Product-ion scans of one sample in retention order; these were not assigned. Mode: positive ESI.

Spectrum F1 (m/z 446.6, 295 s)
strong (>30%): 446.6
medium (5-30%): 173.5 173.5 284.4 446.6
weak (<5%): 69.2 72.0 78.3 82.0 88.2 111.0 116.3 118.2 125.4 146.3 160.0 221.1 446.7

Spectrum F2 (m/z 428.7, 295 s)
strong (>30%): 411.6
medium (5-30%): 69.1 71.2 83.1 85.2 87.1 89.1 99.1 111.2 129.2 133.2 151.2 155.2 173.5 231.4 261.4 412.6
weak (<5%): 428.7

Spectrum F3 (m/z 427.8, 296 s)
strong (>30%): 71.2 111.2 129.2 411.6
medium (5-30%): 69.1 85.2 87.1 89.1 99.1 101.2 133.2 147.2 155.2 173.5 231.4 261.4 269.5
weak (<5%): 135.9

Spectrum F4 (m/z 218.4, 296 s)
strong (>30%): 115.1 177.1 195.2 218.4 218.4
medium (5-30%): 56.0 100.2 123.2 133.1 136.1 138.1 151.2 169.9 173.5 183.3 218.2 218.3 218.4

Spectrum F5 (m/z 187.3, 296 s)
strong (>30%): 81.2 95.2 123.2 151.2
medium (5-30%): 55.1 67.1 79.1 88.1 105.2 119.1 120.1 137.2 141.2 169.3 173.5 187.3 187.3 187.4

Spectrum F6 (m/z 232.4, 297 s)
strong (>30%): 106.1 232.4
medium (5-30%): 95.2 105.1 119.2 140.2 150.1 168.1 172.3 172.3 173.5 173.5 183.2 204.3 232.3 232.3 232.4 232.4

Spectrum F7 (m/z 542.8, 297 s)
strong (>30%): 173.5 217.3
medium (5-30%): 74.1 141.9 199.3 204.4 218.3 230.8 242.9 449.5 453.9 524.8 542.8 542.9
weak (<5%): 78.3 83.5 97.9 173.6

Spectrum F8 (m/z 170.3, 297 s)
strong (>30%): 112.2
medium (5-30%): 84.2 170.3
weak (<5%): 57.1 115.1

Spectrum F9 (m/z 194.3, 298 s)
strong (>30%): 194.3
medium (5-30%): 135.2 137.2
weak (<5%): 58.1 71.0 71.0 89.1 107.2 112.1 112.1 130.1 130.1 149.2 150.2 152.2 173.5 176.3 194.3

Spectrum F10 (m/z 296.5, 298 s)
strong (>30%): 89.1 103.1 204.3 296.4 296.5
medium (5-30%): 59.1 87.1 131.2 133.2 147.2 173.5 175.3 176.3 177.3 251.4 256.3 279.4 296.5

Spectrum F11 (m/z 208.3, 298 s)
strong (>30%): 85.0 208.3
medium (5-30%): 103.1 121.1 126.1 144.1 151.2 167.3 190.3 208.4
weak (<5%): 57.0 84.1 149.2 162.2 173.5 176.3

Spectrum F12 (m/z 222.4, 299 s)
strong (>30%): 222.3 222.4
medium (5-30%): 58.1 91.1 106.2 112.1 119.2 135.2 140.1 163.2 176.3 178.3 204.3
weak (<5%): 108.2 113.1 173.5 181.3 222.4

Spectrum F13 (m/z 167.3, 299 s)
strong (>30%): 167.3
medium (5-30%): 84.1 85.0 126.2 167.3
weak (<5%): 56.1 57.1 75.1 79.1 81.2 103.1 107.2 109.2 125.2 125.2 126.1 149.2 149.2

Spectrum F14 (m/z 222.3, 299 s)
strong (>30%): 222.3 222.4
medium (5-30%): 58.1 91.1 108.2 112.1 119.2 135.2 140.1 163.2 178.3 204.3
weak (<5%): 118.2 150.3 163.2 173.5 181.3 222.4

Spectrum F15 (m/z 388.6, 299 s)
strong (>30%): 89.1 133.2 371.6
medium (5-30%): 177.3 372.6
weak (<5%): 87.1 90.2 134.2 221.4 283.5 327.5

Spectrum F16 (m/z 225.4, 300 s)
strong (>30%): 99.1 107.2 123.2 167.3 183.3
medium (5-30%): 71.1 85.1 93.2 109.2 118.1 121.2 123.2 125.2 149.2 165.3 225.4 225.4 225.4

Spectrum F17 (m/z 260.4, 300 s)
strong (>30%): 99.1 107.2 123.2 149.2 167.3 183.3 225.4
medium (5-30%): 71.1 109.2 114.2 121.2 125.2 146.2 165.3 173.5 219.3 260.4 260.4

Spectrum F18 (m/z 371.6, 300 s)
strong (>30%): 89.1 101.2 111.2 129.2 133.2 147.2
medium (5-30%): 71.2 100.2 114.2 173.5 177.3 227.4 228.4 371.6
weak (<5%): 81.7 103.1 124.0 174.4

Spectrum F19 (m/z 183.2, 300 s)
strong (>30%): 114.1 119.1 132.1
medium (5-30%): 57.0 60.0 71.1 73.0 91.0 95.2 97.2 99.1 123.2 142.1 142.1 151.3 155.1 160.1 183.3

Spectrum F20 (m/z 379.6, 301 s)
strong (>30%): 232.3 250.3
medium (5-30%): 71.2 173.5 233.3 251.3
weak (<5%): 105.1 303.4

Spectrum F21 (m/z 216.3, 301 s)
strong (>30%): 181.3
medium (5-30%): 93.2 95.1 97.2 99.1 111.2 134.1 134.1 135.2 139.2 153.2 163.2 173.5 175.1 199.3 216.2 216.3
weak (<5%): 216.4

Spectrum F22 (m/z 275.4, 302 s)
strong (>30%): 84.1 86.2 146.3
medium (5-30%): 69.1 130.2 184.3 198.3 212.3 258.4 275.4

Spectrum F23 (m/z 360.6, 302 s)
strong (>30%): 184.3 202.3 360.6
medium (5-30%): 129.1 161.0 166.3 173.5 173.5 185.3 185.3 203.3 210.4 228.4 234.4 252.4 270.4 288.5 342.6

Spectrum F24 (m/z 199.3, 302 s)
strong (>30%): 56.0 74.2 95.1 115.1 135.2 181.3 199.4
medium (5-30%): 93.2 99.1 100.2 107.2 111.2 136.1 139.2 153.2 154.1 159.1 163.2

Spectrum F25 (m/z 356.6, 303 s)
strong (>30%): 356.6
medium (5-30%): 173.5 198.4 310.6
weak (<5%): 67.3 69.0 85.2 89.5 102.1 133.0 156.4 159.3 202.7 230.3 239.7 279.4 356.6

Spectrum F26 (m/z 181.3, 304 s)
strong (>30%): 99.1 117.1 135.2 140.1 181.3
medium (5-30%): 58.0 83.1 93.2 95.1 99.1 107.2 111.2 121.2 121.2 163.2 164.3 181.3 181.3

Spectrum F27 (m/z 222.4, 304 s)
strong (>30%): 204.3 222.4
medium (5-30%): 58.1 93.1 106.2 119.2 120.2 176.3 222.3
weak (<5%): 91.1 112.1 134.2 135.2 162.3 173.5 178.3 190.3

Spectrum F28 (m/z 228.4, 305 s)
strong (>30%): 120.1 198.3 228.4 228.4 228.5
medium (5-30%): 56.0 70.1 81.2 115.1 119.1 119.1 126.1 154.3 164.1 164.1 173.5 182.3 228.3

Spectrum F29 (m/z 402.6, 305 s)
strong (>30%): 89.1 103.1 133.2 385.6
medium (5-30%): 86.2 87.1 103.2 129.1 131.2 147.2 173.5 175.3 177.3 185.3 191.3 235.4 386.6
weak (<5%): 104.1

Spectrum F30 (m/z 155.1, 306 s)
strong (>30%): 67.1 69.1 73.0 109.2 114.1 155.3
medium (5-30%): 55.1 71.1 73.1 81.2 91.0 95.2 114.2 132.1
weak (<5%): 79.1 97.2 127.2 155.3

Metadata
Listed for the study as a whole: Synechococcus, environmental samples
Acquired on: Orbitrap ID-X
Sample: method: Orbitrap ID-X, positive mode, MS2; material: algal extract; extract: PPL solid-phase extraction
Data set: DOM Interlab-LCMS 2021 - lab13
